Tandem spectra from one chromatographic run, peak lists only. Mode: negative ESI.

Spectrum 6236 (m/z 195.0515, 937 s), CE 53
79.9652,74; 90.1033,76; 92.0271,100; 92.9551,78

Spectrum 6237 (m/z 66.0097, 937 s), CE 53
51.2134,6; 66.0098,100

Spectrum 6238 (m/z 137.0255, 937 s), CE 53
69.9189,16; 93.0355,100; 101.9488,16; 124.0346,16

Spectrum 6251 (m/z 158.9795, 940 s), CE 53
63.0872,5; 81.9076,5; 86.0838,5; 87.0202,4; 102.9901,100; 130.9849,82; 154.1277,6

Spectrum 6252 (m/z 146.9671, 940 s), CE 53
61.9883,100; 67.0378,5; 87.9259,5; 89.0253,8

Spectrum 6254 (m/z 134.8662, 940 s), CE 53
92.0679,8; 96.0422,8; 121.9029,9; 134.8670,100

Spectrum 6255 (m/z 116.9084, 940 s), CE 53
51.9440,25; 73.0298,62; 99.9268,100

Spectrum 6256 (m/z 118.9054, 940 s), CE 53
52.9292,100; 56.2674,96; 78.5442,100; 88.5144,98

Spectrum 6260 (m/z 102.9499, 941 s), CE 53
57.0344,52; 59.0137,100; 59.9428,24; 73.0299,42

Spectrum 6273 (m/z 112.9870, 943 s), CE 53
50.2428,4; 50.3388,4; 52.1489,4; 53.4768,5; 58.1350,5; 64.7189,5; 68.7341,5; 68.9958,100; 85.0300,7; 95.4504,4

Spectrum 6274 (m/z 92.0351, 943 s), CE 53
60.4791,5; 61.1294,5; 77.0309,6; 92.0353,100

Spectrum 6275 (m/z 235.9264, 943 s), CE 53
63.8399,98; 70.7225,81; 71.6010,93; 73.2679,79; 129.8564,85; 136.1526,100; 140.1154,92; 168.5335,96; 177.7654,91; 215.4522,98

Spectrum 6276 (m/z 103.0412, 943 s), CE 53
51.9658,29; 57.0345,52; 59.0136,100; 73.0298,54; 103.0410,83

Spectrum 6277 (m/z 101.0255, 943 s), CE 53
58.3199,41; 73.0297,100; 77.4522,55

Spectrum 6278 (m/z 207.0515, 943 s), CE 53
50.0066,82; 51.5052,79; 64.0136,91; 68.4609,95; 70.1572,78; 71.5884,93; 74.8853,84; 135.2486,100

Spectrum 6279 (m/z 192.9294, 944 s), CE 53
53.0762,48; 55.7105,57; 78.9135,56; 91.9735,100; 111.5368,57

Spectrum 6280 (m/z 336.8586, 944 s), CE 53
52.1686,71; 53.7557,60; 53.9220,64; 54.1873,69; 63.2239,62; 63.8081,61; 91.9772,100; 236.2596,77

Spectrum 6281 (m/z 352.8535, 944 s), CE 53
50.8702,83; 63.5378,69; 64.4760,100; 97.1317,81; 117.3376,96; 141.7491,98; 198.3620,90

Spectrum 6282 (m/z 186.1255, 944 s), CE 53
57.0552,38; 132.9483,43; 166.1912,40; 168.1150,100; 186.1258,90

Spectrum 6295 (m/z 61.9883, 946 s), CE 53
61.9883,100

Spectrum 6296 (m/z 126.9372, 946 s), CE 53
51.6585,20; 58.2170,20; 59.4979,21; 66.1181,23; 69.3113,25; 73.2395,33; 82.9467,100; 108.8009,27; 111.6280,28

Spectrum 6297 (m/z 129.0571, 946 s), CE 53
75.3819,39; 84.9437,100; 89.1912,38; 93.5891,43; 93.8217,46; 98.9250,42; 100.5735,46

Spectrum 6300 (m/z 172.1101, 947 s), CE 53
51.6612,14; 66.6424,17; 69.8285,14; 73.2530,15; 99.9266,25; 116.2707,15; 142.6752,18; 154.0286,19; 172.1103,100

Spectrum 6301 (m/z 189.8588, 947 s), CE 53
52.0561,18; 59.9389,18; 61.9883,100; 143.8662,87; 161.8774,40

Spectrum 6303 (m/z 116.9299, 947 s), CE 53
62.9354,29; 67.0257,29; 71.0503,28; 73.0297,51; 99.9268,90; 116.9300,100

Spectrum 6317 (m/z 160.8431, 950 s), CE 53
59.0137,8; 73.0299,10; 85.0299,7; 104.9876,6; 126.1212,7; 160.8432,100

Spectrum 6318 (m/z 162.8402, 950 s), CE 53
55.2741,4; 65.1852,5; 75.3949,4; 79.4312,5; 107.6536,4; 117.0239,5; 162.8402,100

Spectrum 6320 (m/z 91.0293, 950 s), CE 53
64.3565,34; 67.8541,34; 73.7160,35; 79.0208,38; 91.0296,100

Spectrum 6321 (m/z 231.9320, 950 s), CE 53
53.2414,42; 53.5645,36; 63.1629,40; 99.9269,100; 105.6833,37; 109.4101,47; 111.7287,55; 126.9600,42; 130.5934,47; 167.2385,44; 170.0848,45

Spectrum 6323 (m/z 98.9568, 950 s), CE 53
57.6300,4; 76.7402,4; 81.9537,32; 93.3146,5; 96.2801,5; 98.9570,100

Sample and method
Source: Rattus norvegicus
Mass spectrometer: Thermo Q Exactive Orbitrap
Material: serum
Health: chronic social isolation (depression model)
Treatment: fluoxetine
Time: 3 weeks treatment
Dose: 15 mg/kg/day
Sample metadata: group: Chronic social isolation
Dataset: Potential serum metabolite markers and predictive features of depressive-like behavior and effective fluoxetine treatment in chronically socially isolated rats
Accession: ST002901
